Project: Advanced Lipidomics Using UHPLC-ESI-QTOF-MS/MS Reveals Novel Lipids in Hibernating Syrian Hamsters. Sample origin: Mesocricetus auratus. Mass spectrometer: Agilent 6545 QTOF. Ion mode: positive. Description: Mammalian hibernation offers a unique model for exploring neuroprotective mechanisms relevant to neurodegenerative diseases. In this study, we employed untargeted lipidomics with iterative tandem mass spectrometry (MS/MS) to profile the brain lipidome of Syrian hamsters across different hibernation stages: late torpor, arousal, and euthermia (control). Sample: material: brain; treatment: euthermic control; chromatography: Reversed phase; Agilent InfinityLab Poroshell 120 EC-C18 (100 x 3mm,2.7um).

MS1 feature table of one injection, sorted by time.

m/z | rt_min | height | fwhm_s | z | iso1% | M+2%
286.275 | 3.17 | 1.5e3 | 5 | - | - | -
628.499 | 3.19 | 2.3e3 | 8 | 1 | 47 | -
358.343 | 3.19 | 1.8e3 | 5 | - | - | -
355.368 | 3.19 | 7.9e2 | 155 | - | - | -
322.272 | 3.19 | 7.6e2 | 4 | - | - | -
443.345 | 3.21 | 1.0e3 | 333 | - | - | -
288.924 | 3.21 | 5.5e2 | 44 | - | - | -
486.295 | 3.22 | 4.4e3 | 5 | 1 | 28 | -
498.463 | 3.22 | 2.5e3 | 5 | 1 | 40 | -
508.277 | 3.22 | 2.3e3 | 5 | 1 | 37 | -
440.410 | 3.22 | 9.4e2 | 4 | 1 | 35 | -
590.281 | 3.22 | 5.9e2 | 4 | - | - | -
463.316 | 3.24 | 9.7e2 | 102 | - | - | -
200.165 | 3.24 | 5.9e2 | 6 | - | - | -
584.473 | 3.26 | 3.7e3 | 10 | 1 | 33 | -
546.352 | 3.27 | 1.0e3 | 3 | - | - | -
311.184 | 3.27 | 6.1e2 | 80 | - | - | -
466.365 | 3.27 | 5.3e2 | 13 | - | - | -
354.337 | 3.29 | 4.9e3 | 7 | 1 | 28 | -
385.379 | 3.29 | 1.7e3 | 44 | - | - | -
409.230 | 3.29 | 1.0e3 | 4 | - | - | -
329.160 | 3.29 | 8.9e2 | 17 | - | - | -
327.227 | 3.29 | 8.3e2 | 6 | - | - | -
501.383 | 3.29 | 7.9e2 | 209 | - | - | -
212.200 | 3.29 | 6.3e2 | 10 | - | - | -
210.196 | 3.29 | 5.7e2 | 109 | - | - | -
485.217 | 3.29 | 5.6e2 | 4 | - | - | -
495.377 | 3.29 | 5.4e2 | 6 | - | - | -
354.409 | 3.31 | 7.8e2 | 11 | - | - | -
400.348 | 3.31 | 6.8e2 | 9 | - | - | -
387.313 | 3.31 | 5.4e2 | 9 | - | - | -
540.446 | 3.32 | 4.5e3 | 76 | 1 | 36 | 12
427.304 | 3.32 | 8.6e2 | 6 | - | - | -
256.263 | 3.32 | 7.9e2 | 4 | - | - | -
336.324 | 3.34 | 1.9e3 | 7 | - | - | -
541.422 | 3.34 | 1.5e3 | 4 | - | - | -
542.426 | 3.34 | 8.6e2 | 7 | - | - | -
703.538 | 3.36 | 5.4e2 | 67 | - | - | -
496.421 | 3.37 | 5.0e3 | 91 | 1 | 33 | 9
385.371 | 3.37 | 2.1e3 | 4 | - | - | -
504.306 | 3.37 | 1.3e3 | 5 | - | - | -
129.110 | 3.37 | 7.2e2 | 149 | - | - | -
526.289 | 3.37 | 6.9e2 | 4 | - | - | -
550.386 | 3.39 | 1.6e3 | 5 | - | - | -
348.287 | 3.39 | 1.4e3 | 5 | 1 | 34 | -
440.384 | 3.39 | 6.3e2 | 14 | - | - | -
485.441 | 3.39 | 5.3e2 | 61 | - | - | -
427.389 | 3.41 | 1.2e3 | 21 | - | - | -
353.266 | 3.42 | 4.7e3 | 6 | - | - | -
371.162 | 3.42 | 8.3e2 | 75 | - | - | -
385.300 | 3.42 | 5.4e2 | 77 | - | - | -
434.374 | 3.44 | 2.4e3 | 4 | - | - | -
377.329 | 3.44 | 1.6e3 | 89 | 1 | 38 | -
376.321 | 3.44 | 1.5e3 | 5 | - | - | -
435.378 | 3.44 | 1.3e3 | 40 | 1 | 43 | -
446.347 | 3.44 | 7.0e2 | 5 | - | - | -
582.424 | 3.46 | 1.8e3 | 4 | 1 | 41 | -
451.302 | 3.46 | 1.4e3 | 11 | 1 | 38 | -
286.274 | 3.46 | 1.3e3 | 7 | - | - | -
532.339 | 3.46 | 9.6e2 | 4 | - | - | -
558.356 | 3.46 | 7.1e2 | 5 | - | - | -
533.342 | 3.46 | 6.9e2 | 4 | - | - | -
466.368 | 3.46 | 5.7e2 | 30 | - | - | -
628.356 | 3.47 | 1.5e3 | 4 | 1 | 28 | -
512.477 | 3.47 | 1.1e3 | 4 | - | - | -
240.153 | 3.47 | 6.2e2 | 22 | - | - | -
508.339 | 3.49 | 5.3e3 | 5 | 1 | 32 | -
530.321 | 3.49 | 1.6e3 | 4 | - | - | -
141.114 | 3.49 | 9.5e2 | 30 | - | - | -
408.368 | 3.51 | 3.8e3 | 96 | 1 | 26 | -
282.279 | 3.51 | 9.8e2 | 10 | - | - | -
232.930 | 3.51 | 5.8e2 | 43 | - | - | -
275.258 | 3.51 | 5.5e2 | 27 | - | - | -
325.228 | 3.54 | 6.5e2 | 63 | - | - | -
541.392 | 3.54 | 5.9e2 | 6 | - | - | -
493.419 | 3.54 | 5.8e2 | 20 | - | - | -
559.395 | 3.54 | 5.7e2 | 62 | - | - | -
499.410 | 3.54 | 5.7e2 | 53 | - | - | -
557.414 | 3.54 | 5.6e2 | 10 | - | - | -
348.311 | 3.56 | 3.8e3 | 4 | - | - | -
691.529 | 3.56 | 3.4e3 | 4 | 1 | 43 | -
749.477 | 3.56 | 3.1e3 | 4 | 1 | 57 | -
726.604 | 3.56 | 2.8e3 | 5 | - | - | -
395.305 | 3.56 | 2.2e3 | 6 | 1 | 28 | -
435.265 | 3.56 | 2.0e3 | 56 | 1 | 27 | -
409.321 | 3.56 | 1.8e3 | 7 | - | - | -
423.337 | 3.56 | 1.6e3 | 5 | - | - | -
608.291 | 3.56 | 1.5e3 | 4 | - | - | -
457.321 | 3.56 | 1.3e3 | 7 | 1 | 40 | -
429.253 | 3.56 | 1.3e3 | 5 | - | - | -
429.289 | 3.56 | 1.2e3 | 8 | - | - | -
497.256 | 3.56 | 1.1e3 | 4 | - | - | -
714.236 | 3.56 | 1.1e3 | 5 | - | - | -
333.298 | 3.56 | 1.0e3 | 10 | - | - | -
690.532 | 3.56 | 1.0e3 | 4 | - | - | -
239.238 | 3.56 | 9.3e2 | 5 | - | - | -
437.353 | 3.56 | 8.4e2 | 6 | - | - | -
421.359 | 3.56 | 7.4e2 | 53 | - | - | -
573.458 | 3.56 | 6.2e2 | 75 | - | - | -
511.256 | 3.56 | 5.9e2 | 4 | - | - | -
